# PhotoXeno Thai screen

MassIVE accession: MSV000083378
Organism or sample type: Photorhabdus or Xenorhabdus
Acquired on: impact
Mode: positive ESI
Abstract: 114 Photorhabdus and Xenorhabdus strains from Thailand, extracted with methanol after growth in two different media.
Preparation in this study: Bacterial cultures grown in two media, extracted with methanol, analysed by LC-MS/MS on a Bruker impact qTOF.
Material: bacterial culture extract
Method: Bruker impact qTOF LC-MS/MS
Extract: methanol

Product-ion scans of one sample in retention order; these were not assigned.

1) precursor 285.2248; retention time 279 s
VERY STRONG (70-100%): [114.0903]
STRONG (30-70%): [142.0856 / 244.2132]
MEDIUM (10-30%): [185.1650 / 213.1597 / 227.1864]
WEAK (0-10%): [115.0937 / 141.1130 / 221.0922 / 245.2163]

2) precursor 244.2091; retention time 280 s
VERY STRONG (70-100%): [120.0797]
STRONG (30-70%): [98.0593 / 102.0358 / 103.0516 / 118.0656 / 138.0891 / 154.0733]
MEDIUM (10-30%): [105.0675 / 125.0696 / 199.0363]

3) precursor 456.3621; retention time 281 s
VERY STRONG (70-100%): [114.0901 / 213.1621 / 285.2279 / 456.3653]
STRONG (30-70%): [133.0859 / 142.0883 / 244.2126 / 326.2397]
MEDIUM (10-30%): [144.0423 / 177.1105]

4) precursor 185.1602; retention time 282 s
VERY STRONG (70-100%): [97.9676]
STRONG (30-70%): [100.9303 / 103.0534 / 107.0124 / 117.0673 / 120.0790 / 143.0719]
MEDIUM (10-30%): [118.0646 / 118.9415 / 126.9657]

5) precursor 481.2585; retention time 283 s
VERY STRONG (70-100%): [481.2643]
MEDIUM (10-30%): [97.0262 / 120.0101 / 120.0795 / 144.0636 / 147.1114 / 231.1122 / 261.1582 / 305.1117 / 354.1379]

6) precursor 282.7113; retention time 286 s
VERY STRONG (70-100%): [114.0904 / 220.0884]
STRONG (30-70%): [130.0644 / 142.0854 / 244.2132]
MEDIUM (10-30%): [192.0934 / 205.1008 / 213.1599 / 221.0923 / 235.1113]

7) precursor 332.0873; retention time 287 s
VERY STRONG (70-100%): [95.0590]
STRONG (30-70%): [102.0360 / 112.0859 / 137.0225 / 138.0657 / 138.1020]
MEDIUM (10-30%): [192.0660 / 195.1240 / 287.1142]
WEAK (0-10%): [100.1105]

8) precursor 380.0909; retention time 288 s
VERY STRONG (70-100%): [100.0380 / 169.0609]
STRONG (30-70%): [124.0387 / 151.0499]
MEDIUM (10-30%): [96.0430 / 123.0542 / 146.0267 / 148.0427 / 152.0338 / 205.0647]

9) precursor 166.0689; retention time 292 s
VERY STRONG (70-100%): [95.0592 / 137.0228]
STRONG (30-70%): [112.0861]
MEDIUM (10-30%): [109.0277 / 136.0387]
WEAK (0-10%): [96.0619 / 107.0115 / 138.0260 / 138.0655 / 152.0812]

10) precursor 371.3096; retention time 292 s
VERY STRONG (70-100%): [165.1016 / 306.1604]
STRONG (30-70%): [100.1106 / 110.0597 / 114.0905 / 118.1189 / 130.0639 / 142.0843 / 307.1616 / 368.1610]

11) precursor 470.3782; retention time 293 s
VERY STRONG (70-100%): [269.0890]
STRONG (30-70%): [128.0719 / 128.1059 / 133.0850 / 142.1245 / 156.0987 / 164.0845 / 189.0717 / 211.1192 / 292.2354]

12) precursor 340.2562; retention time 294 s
VERY STRONG (70-100%): [134.9560 / 183.1502]
STRONG (30-70%): [144.0807 / 161.1070 / 211.1450]
MEDIUM (10-30%): [100.1093 / 114.0906 / 136.0645 / 144.0653 / 245.1831]

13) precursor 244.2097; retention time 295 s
VERY STRONG (70-100%): [159.0918]
STRONG (30-70%): [118.0640 / 130.0645 / 132.0798 / 146.0595 / 188.0708]
MEDIUM (10-30%): [115.0532 / 142.0650 / 144.0801 / 170.0604]

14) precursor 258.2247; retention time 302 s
VERY STRONG (70-100%): [111.0433 / 129.0541 / 152.1066]
STRONG (30-70%): [194.1173]
MEDIUM (10-30%): [100.1110 / 106.0646 / 134.9559 / 148.1106 / 166.1231 / 212.1290]

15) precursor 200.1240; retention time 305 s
VERY STRONG (70-100%): [98.0584 / 154.0728 / 155.0580 / 178.0771 / 197.1287]
STRONG (30-70%): [95.0581 / 100.9424 / 106.9900 / 124.1117 / 169.1346]

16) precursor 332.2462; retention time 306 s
VERY STRONG (70-100%): [114.0903 / 142.0856]
STRONG (30-70%): [112.0858 / 213.1598 / 326.2436]
MEDIUM (10-30%): [185.1650 / 196.1332 / 220.1680 / 225.1710]
WEAK (0-10%): [227.1755]

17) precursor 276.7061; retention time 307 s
VERY STRONG (70-100%): [220.0883]
STRONG (30-70%): [192.0934]
MEDIUM (10-30%): [203.0858 / 205.1015 / 235.1116]
WEAK (0-10%): [191.0849 / 202.0785 / 204.0940 / 221.0940 / 256.1330]

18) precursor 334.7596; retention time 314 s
VERY STRONG (70-100%): [114.0904 / 142.0857]
MEDIUM (10-30%): [100.1110 / 112.0860 / 128.1065 / 171.1493 / 199.1446 / 213.1592 / 244.2129 / 326.2438]

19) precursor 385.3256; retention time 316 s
VERY STRONG (70-100%): [382.1891]
STRONG (30-70%): [136.9735 / 382.6896]
MEDIUM (10-30%): [114.0898 / 130.0654 / 142.0859 / 383.1937]
WEAK (0-10%): [120.0802 / 214.9877 / 230.9622]

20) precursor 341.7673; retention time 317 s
VERY STRONG (70-100%): [114.0903 / 142.0857]
STRONG (30-70%): [213.1598 / 326.2437]
MEDIUM (10-30%): [185.1648 / 244.2132 / 341.7708]
WEAK (0-10%): [112.0858 / 227.1794 / 340.2596]

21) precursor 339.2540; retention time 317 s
VERY STRONG (70-100%): [114.0903 / 142.0856]
STRONG (30-70%): [213.1597]
MEDIUM (10-30%): [185.1648 / 244.2133 / 326.2438]
WEAK (0-10%): [112.0859 / 143.0889 / 227.1797 / 255.1706]

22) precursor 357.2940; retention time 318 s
VERY STRONG (70-100%): [153.1017]
STRONG (30-70%): [100.0379 / 110.0952 / 114.0906 / 125.1064 / 126.0908 / 146.0267 / 154.0850 / 181.0967]
MEDIUM (10-30%): [133.0846]

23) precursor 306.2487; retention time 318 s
VERY STRONG (70-100%): [100.1109]
MEDIUM (10-30%): [128.1061 / 156.1015 / 258.2291]
WEAK (0-10%): [101.1141 / 141.1125 / 199.1799 / 227.1763 / 244.2131 / 306.2519]

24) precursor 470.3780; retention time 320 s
VERY STRONG (70-100%): [114.0902 / 142.0857 / 341.7711 / 357.2979]
STRONG (30-70%): [213.1608 / 326.2442 / 342.2713 / 470.3821]
MEDIUM (10-30%): [227.1758 / 244.2126]

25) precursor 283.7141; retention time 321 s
VERY STRONG (70-100%): [220.0882]
STRONG (30-70%): [192.0936]
MEDIUM (10-30%): [203.0854 / 205.1014 / 221.0912 / 235.1117]
WEAK (0-10%): [129.1017 / 191.0855 / 193.0976 / 204.0919]

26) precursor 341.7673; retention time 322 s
VERY STRONG (70-100%): [114.0903 / 142.0856]
STRONG (30-70%): [213.1596 / 326.2437]
MEDIUM (10-30%): [100.1108 / 112.0859 / 185.1648 / 227.1776 / 244.2131 / 340.2597]

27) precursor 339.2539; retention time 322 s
VERY STRONG (70-100%): [114.0903 / 142.0856]
STRONG (30-70%): [213.1596 / 326.2439]
MEDIUM (10-30%): [100.1109 / 112.0859 / 185.1648 / 227.1775 / 244.2132]
WEAK (0-10%): [156.1017]

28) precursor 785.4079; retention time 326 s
VERY STRONG (70-100%): [785.4126]
STRONG (30-70%): [133.0850]
MEDIUM (10-30%): [177.1112]
WEAK (0-10%): [120.0793 / 131.0701 / 134.0853 / 229.0616 / 533.9105 / 534.4085 / 767.4583]

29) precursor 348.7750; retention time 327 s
VERY STRONG (70-100%): [114.0903 / 142.0856]
STRONG (30-70%): [100.1107 / 128.1061 / 156.1015 / 185.1648 / 213.1599 / 244.2132 / 340.2597]
MEDIUM (10-30%): [326.2439]

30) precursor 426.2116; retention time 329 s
VERY STRONG (70-100%): [133.0851 / 426.2153]
MEDIUM (10-30%): [99.0429 / 111.0432 / 122.0637 / 144.0764 / 166.0903 / 177.1122]
WEAK (0-10%): [241.1364 / 261.0531]
